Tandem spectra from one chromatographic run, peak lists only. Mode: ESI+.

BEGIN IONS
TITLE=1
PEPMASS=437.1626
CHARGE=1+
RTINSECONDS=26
56.991 5
70.066 9
72.081 8
84.081 15
169.098 11
209.804 7
437.163 100
END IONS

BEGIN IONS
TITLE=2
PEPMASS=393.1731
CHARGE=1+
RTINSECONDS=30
53.012 4
55.995 5
70.066 14
72.081 5
84.081 15
103.067 4
113.958 5
129.103 6
149.024 6
235.024 5
255.976 5
339.155 6
393.174 100
END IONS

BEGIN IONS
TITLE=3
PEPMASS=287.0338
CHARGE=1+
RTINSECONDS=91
67.029 5
220.028 10
238.039 20
256.050 17
264.019 73
282.029 100
END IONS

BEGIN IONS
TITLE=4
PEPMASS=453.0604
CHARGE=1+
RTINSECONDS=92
89.022 4
162.054 7
163.822 4
238.038 15
256.050 6
264.018 56
282.029 100
342.068 4
453.061 31
END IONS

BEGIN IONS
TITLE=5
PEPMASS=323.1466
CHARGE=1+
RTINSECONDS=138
70.065 9
72.081 17
84.081 18
86.097 17
129.103 7
323.147 100
END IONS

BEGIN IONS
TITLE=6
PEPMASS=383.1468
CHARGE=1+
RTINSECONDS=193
51.017 5
84.081 9
91.864 8
126.091 10
149.187 6
228.227 7
383.143 100
END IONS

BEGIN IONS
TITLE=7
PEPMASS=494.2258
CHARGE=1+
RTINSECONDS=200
51.033 3
60.957 4
86.097 5
146.058 6
181.031 6
184.074 5
185.845 4
190.046 4
202.084 100
275.289 5
313.155 6
325.152 8
369.144 11
378.427 5
470.674 5
474.500 6
494.227 81
END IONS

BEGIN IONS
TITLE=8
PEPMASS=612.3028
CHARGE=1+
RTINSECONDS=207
62.942 5
72.078 7
112.084 7
180.102 100
183.112 11
308.199 32
456.160 9
612.305 20
END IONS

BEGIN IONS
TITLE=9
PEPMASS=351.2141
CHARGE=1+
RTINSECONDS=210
91.871 10
91.891 6
124.075 11
150.091 6
343.284 8
351.215 100
END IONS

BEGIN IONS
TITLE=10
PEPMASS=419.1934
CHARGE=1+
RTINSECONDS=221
81.070 9
93.070 9
95.085 12
105.070 9
107.086 11
113.096 10
119.085 9
145.101 13
147.066 11
187.148 8
188.068 9
215.064 8
239.179 9
251.145 8
294.111 26
365.282 14
383.293 26
419.194 100
END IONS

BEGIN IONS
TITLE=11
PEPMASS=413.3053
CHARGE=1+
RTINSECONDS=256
81.070 10
95.086 10
97.101 16
107.085 9
109.101 8
133.101 9
145.101 11
159.117 11
183.116 9
197.133 9
225.165 9
239.182 9
252.188 21
253.195 24
301.142 10
353.247 15
395.294 100
413.311 61
END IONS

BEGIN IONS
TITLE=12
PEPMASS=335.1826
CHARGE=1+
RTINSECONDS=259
172.148 4
210.113 4
313.903 5
317.804 4
335.183 100
END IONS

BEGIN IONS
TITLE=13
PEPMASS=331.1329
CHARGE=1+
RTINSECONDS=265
56.965 3
83.086 3
126.091 3
180.102 6
198.080 3
206.050 7
224.060 100
240.055 2
242.070 51
247.076 3
331.133 8
END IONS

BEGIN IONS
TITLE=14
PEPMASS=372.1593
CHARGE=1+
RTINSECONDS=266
206.049 6
224.059 57
240.054 2
242.070 29
331.132 11
349.144 100
367.154 36
372.160 4
END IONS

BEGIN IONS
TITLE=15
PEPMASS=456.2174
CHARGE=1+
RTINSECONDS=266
95.085 3
133.101 3
165.091 2
191.179 3
203.179 3
206.049 4
224.060 45
242.070 22
250.238 3
331.133 10
337.369 2
349.144 100
367.155 39
372.161 5
456.216 3
END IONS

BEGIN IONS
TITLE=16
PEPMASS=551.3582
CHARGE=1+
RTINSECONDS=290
83.086 2
124.076 7
126.091 3
134.097 2
136.112 68
180.102 100
259.181 61
301.194 2
305.186 5
367.331 2
426.276 4
END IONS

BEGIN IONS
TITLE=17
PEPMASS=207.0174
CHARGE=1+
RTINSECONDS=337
115.964 100
116.972 4
133.975 44
156.991 4
165.991 9
184.002 21
END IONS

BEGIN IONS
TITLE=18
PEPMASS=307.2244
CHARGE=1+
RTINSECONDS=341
81.070 8
90.977 15
140.984 7
189.006 15
215.022 10
220.906 28
238.917 7
307.224 100
END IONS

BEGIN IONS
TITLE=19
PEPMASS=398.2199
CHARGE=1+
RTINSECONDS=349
170.995 23
174.990 42
185.011 49
189.006 100
191.001 17
199.026 30
203.021 52
213.042 17
215.057 55
217.055 22
271.084 57
273.079 17
289.095 20
299.116 50
339.183 36
339.221 17
373.187 18
375.184 30
END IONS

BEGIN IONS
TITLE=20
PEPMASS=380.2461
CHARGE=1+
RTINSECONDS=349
131.000 3
157.015 3
174.990 12
181.052 5
185.011 11
189.006 22
195.068 4
199.027 9
203.021 12
213.041 5
217.037 4
321.210 44
337.166 7
339.183 17
339.220 100
357.232 61
375.240 6
380.249 3
END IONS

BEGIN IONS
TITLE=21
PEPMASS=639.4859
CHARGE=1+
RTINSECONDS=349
321.210 38
339.221 100
357.231 76
375.241 8
380.247 3
639.486 8
END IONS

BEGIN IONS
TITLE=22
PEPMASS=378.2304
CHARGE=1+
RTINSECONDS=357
337.205 39
355.216 100
373.226 15
378.230 3
END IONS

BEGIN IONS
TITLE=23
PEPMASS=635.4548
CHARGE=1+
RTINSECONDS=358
52.969 3
66.913 5
128.925 4
280.804 5
337.204 51
337.240 6
355.215 100
373.226 14
532.804 4
635.452 11
END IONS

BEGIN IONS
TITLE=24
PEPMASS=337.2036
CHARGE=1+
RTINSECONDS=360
53.934 12
56.965 13
83.085 14
215.034 41
308.900 20
337.204 100
END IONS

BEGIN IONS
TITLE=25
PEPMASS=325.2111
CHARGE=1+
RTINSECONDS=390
81.071 4
83.972 4
147.185 4
184.889 18
233.900 10
238.879 5
243.885 4
261.896 26
309.801 4
325.211 100
END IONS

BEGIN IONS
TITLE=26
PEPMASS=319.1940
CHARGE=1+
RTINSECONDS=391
56.965 14
117.960 7
166.217 7
319.194 100
END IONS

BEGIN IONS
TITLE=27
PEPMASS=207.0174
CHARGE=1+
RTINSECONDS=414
115.964 100
116.972 4
133.975 42
138.980 2
156.991 5
165.991 9
184.002 20
END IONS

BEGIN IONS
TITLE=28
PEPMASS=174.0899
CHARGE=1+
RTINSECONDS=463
92.037 12
104.033 4
133.052 5
133.064 31
147.079 8
174.090 100
END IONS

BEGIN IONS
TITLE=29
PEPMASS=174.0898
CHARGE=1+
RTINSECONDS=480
69.932 3
88.037 4
92.037 15
111.055 5
116.004 3
133.063 39
152.110 4
174.090 100
END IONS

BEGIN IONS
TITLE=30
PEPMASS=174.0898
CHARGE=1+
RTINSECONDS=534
65.026 4
91.900 4
92.037 24
106.053 8
130.046 3
133.064 47
147.079 6
157.824 4
174.090 100
END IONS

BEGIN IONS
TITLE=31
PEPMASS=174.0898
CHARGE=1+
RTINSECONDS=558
58.908 6
92.037 24
111.054 6
133.063 44
174.090 100
END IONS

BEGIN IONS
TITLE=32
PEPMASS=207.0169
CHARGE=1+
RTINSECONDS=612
115.964 100
116.972 4
124.087 3
133.975 42
156.991 6
165.113 3
165.991 9
184.002 19
END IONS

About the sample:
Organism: Homo sapiens
Instrument: Q Exactive
Time: 14 days after diet start
Treatment: Rox diet
Clinical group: rheumatoid arthritis
Material: feces
Title: Pilot Data - Human Rheumatoid arthritis
